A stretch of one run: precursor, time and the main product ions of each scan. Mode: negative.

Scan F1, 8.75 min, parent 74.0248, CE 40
(54.3483 2);(74.0248 100)

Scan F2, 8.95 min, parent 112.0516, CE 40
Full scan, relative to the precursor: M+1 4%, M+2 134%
(68.9958 3);(112.0516 100)

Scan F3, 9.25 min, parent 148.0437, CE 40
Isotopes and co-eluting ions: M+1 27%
(70.0299 100);(88.0411 41);(120.0664 94);
(133.0590 35);(139.9988 34)

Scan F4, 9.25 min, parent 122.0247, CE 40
(61.9881 52);(78.1043 38);(94.0296 100);
(122.0249 95)

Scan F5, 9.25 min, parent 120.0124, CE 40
(59.0137 100);(60.0170 89);(61.9883 8)

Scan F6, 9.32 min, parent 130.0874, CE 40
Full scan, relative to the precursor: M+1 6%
(88.0407 6);(130.0873 100)

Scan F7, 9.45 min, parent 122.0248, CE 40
(94.0299 61);(95.9275 26);(110.1288 28);
(122.0247 100)

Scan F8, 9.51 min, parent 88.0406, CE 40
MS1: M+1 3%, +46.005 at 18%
(62.2799 1);(88.0406 100)

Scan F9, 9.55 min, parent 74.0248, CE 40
(50.1919 2);(50.2134 2);(54.5484 2);
(58.7806 2);(62.5441 2);(67.6726 2);
(74.0249 100)

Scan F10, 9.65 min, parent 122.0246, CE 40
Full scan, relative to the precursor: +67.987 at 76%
(60.0171 27);(94.0299 29);(122.0244 100)

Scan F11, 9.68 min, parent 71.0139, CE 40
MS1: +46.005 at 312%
(65.7531 29);(71.0139 100)

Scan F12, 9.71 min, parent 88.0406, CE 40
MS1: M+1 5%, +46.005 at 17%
(57.7732 1);(88.0406 100)

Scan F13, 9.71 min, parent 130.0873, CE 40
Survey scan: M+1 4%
(88.0406 30);(130.0873 100)

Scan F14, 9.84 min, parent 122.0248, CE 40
(56.3218 28);(60.0173 31);(80.7228 28);
(98.6637 27);(113.6734 26);(122.0246 100)

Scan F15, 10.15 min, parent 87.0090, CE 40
(51.2629 28);(60.4727 26);(87.0089 100)

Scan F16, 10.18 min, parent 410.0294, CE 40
(56.4487 71);(58.3901 70);(60.7849 67);
(60.8136 81);(61.4386 63);(63.3345 91);
(65.1595 73);(70.0086 81);(74.3922 71);
(83.1848 74);(127.6050 84);(133.5831 81);
(166.3608 100);(372.6080 86)

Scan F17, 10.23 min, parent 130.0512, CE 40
(88.0406 100);(130.0510 35)

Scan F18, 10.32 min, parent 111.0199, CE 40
(54.1514 3);(58.8714 4);(66.7018 3);
(84.1222 4);(111.0200 100)

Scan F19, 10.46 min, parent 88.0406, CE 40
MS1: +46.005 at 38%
(81.2773 1);(88.0406 100)

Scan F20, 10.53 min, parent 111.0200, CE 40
(67.0578 4);(71.2699 5);(86.5936 4);
(111.0199 100)

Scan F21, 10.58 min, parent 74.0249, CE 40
(60.1049 3);(74.0248 100)

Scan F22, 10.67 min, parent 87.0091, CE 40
(66.4945 47);(82.3614 50);(87.0090 100)

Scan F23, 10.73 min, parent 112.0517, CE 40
(112.0234 2);(112.0516 100)

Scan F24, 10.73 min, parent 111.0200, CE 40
(51.2862 4);(51.6847 4);(55.1522 4);
(58.2967 5);(67.2576 4);(74.5043 4);
(79.0709 4);(80.8190 4);(83.8829 4);
(101.3969 5);(104.2361 5);(111.0200 100)

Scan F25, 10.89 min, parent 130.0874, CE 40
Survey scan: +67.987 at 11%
(50.0342 2);(130.0874 100)

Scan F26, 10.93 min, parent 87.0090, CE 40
(54.2546 37);(57.3208 42);(57.8469 36);
(59.1079 42);(78.0630 41);(87.0091 100)

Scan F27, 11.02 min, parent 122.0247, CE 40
(61.9882 44);(79.9573 23);(93.9172 30);
(122.0245 100)

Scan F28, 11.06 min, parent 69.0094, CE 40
(50.0335 79);(50.2051 79);(50.7089 73);
(61.7859 100)

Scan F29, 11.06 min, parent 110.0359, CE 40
(66.0349 100);(105.0139 39);(110.0360 71)

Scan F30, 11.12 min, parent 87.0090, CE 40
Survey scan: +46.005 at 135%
(59.2091 39);(87.0088 100)

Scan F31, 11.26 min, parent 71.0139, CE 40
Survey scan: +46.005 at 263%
(63.4970 17);(71.0138 100)

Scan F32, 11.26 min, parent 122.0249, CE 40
(50.9594 18);(61.9881 39);(122.0247 100)

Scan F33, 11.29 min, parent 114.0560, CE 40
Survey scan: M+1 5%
(66.0348 1);(114.0560 100)

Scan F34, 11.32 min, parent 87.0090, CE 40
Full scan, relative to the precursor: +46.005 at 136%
(87.0090 100)

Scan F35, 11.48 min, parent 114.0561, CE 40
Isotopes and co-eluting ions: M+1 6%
(66.0350 1);(114.0560 100)

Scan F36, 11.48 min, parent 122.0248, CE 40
(60.0170 32);(78.0351 34);(94.0297 49);
(99.1159 31);(122.0246 100)

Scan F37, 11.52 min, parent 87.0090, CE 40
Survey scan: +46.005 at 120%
(54.6040 24);(56.6099 24);(57.1572 25);
(87.0090 100)

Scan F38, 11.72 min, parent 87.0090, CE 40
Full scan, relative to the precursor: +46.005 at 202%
(51.7045 26);(51.7070 27);(60.7072 24);
(63.7772 25);(82.7747 27);(87.0091 100)

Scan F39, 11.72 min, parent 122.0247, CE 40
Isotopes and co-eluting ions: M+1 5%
(59.0137 35);(60.0170 37);(122.0247 100)

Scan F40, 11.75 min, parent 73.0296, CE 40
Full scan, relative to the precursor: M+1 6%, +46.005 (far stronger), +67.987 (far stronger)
(51.1268 94);(58.0224 100);(61.4670 89);
(68.4426 89);(71.2315 94)

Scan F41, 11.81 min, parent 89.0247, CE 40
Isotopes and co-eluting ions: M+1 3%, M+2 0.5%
(71.0137 3);(89.0246 100)

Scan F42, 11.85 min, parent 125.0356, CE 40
(51.3067 42);(57.7602 44);(59.0136 64);
(84.6013 60);(96.1226 55);(96.6962 52);
(99.7094 49);(114.2087 56);(125.0354 100)

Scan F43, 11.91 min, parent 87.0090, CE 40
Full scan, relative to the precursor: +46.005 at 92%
(51.1664 18);(56.9630 21);(61.7258 24);
(65.7739 21);(66.4919 23);(75.1972 24);
(77.4163 29);(87.0089 100)

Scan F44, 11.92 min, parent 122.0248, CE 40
(61.9882 27);(70.1024 21);(73.0185 23);
(83.0972 21);(94.0298 30);(122.0245 100)

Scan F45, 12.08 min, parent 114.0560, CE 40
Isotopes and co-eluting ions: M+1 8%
(66.0350 1);(114.0560 100)

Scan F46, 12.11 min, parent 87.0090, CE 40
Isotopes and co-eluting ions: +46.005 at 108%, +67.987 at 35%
(60.3676 26);(73.1864 26);(79.2397 26);
(87.0090 100)

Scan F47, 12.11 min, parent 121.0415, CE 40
(59.0137 100);(60.0170 4);(61.0179 38)

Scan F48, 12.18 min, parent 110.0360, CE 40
(65.9916 26);(66.0349 100);(110.0356 26)

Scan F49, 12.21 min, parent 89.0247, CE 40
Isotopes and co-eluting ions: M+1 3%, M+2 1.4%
(53.3968 1);(89.0246 100)

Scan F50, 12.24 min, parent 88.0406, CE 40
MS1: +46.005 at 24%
(72.8646 1);(88.0406 100)

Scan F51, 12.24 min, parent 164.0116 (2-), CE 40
(96.9693 8);(121.0295 100)

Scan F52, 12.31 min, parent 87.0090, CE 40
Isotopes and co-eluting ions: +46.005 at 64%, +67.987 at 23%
(53.4301 24);(60.1562 29);(74.8808 27);
(79.1738 30);(82.0491 31);(87.0090 100)

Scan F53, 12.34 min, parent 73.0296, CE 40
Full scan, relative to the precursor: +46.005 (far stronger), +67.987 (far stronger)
(50.9369 100)

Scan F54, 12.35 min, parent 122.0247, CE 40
(60.7041 28);(66.4774 28);(74.7339 29);
(74.8102 26);(75.4419 26);(81.7728 26);
(82.2077 28);(84.4100 28);(90.4641 27);
(94.0299 48);(100.1553 35);(103.6623 31);
(120.3420 33);(122.0248 100)

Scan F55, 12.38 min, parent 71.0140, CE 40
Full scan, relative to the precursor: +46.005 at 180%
(56.0815 26);(71.0138 100)

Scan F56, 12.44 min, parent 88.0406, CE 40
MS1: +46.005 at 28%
(76.0094 1);(88.0406 100)

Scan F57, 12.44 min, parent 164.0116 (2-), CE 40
(121.0295 100)

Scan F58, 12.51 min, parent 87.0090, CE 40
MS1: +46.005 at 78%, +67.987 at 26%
(51.8348 17);(80.3523 26);(87.0089 100)

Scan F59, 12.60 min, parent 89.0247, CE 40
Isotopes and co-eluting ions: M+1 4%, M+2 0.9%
(62.9385 2);(71.0137 2);(89.0247 100)

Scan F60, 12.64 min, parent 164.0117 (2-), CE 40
(121.0295 100)

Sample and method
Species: Homo sapiens
MS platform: Thermo Q Exactive Plus Orbitrap
Run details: material: peripheral blood myeloid cells; clinical group: glioblastoma; treatment: PBMC; chromatography: HILIC; Water''s Xbridge amide (100 x 3mm, 3.5 um)
Title: Title: Myeloid cell-derived creatine in the hypoxic niche promotes glioblastoma growth
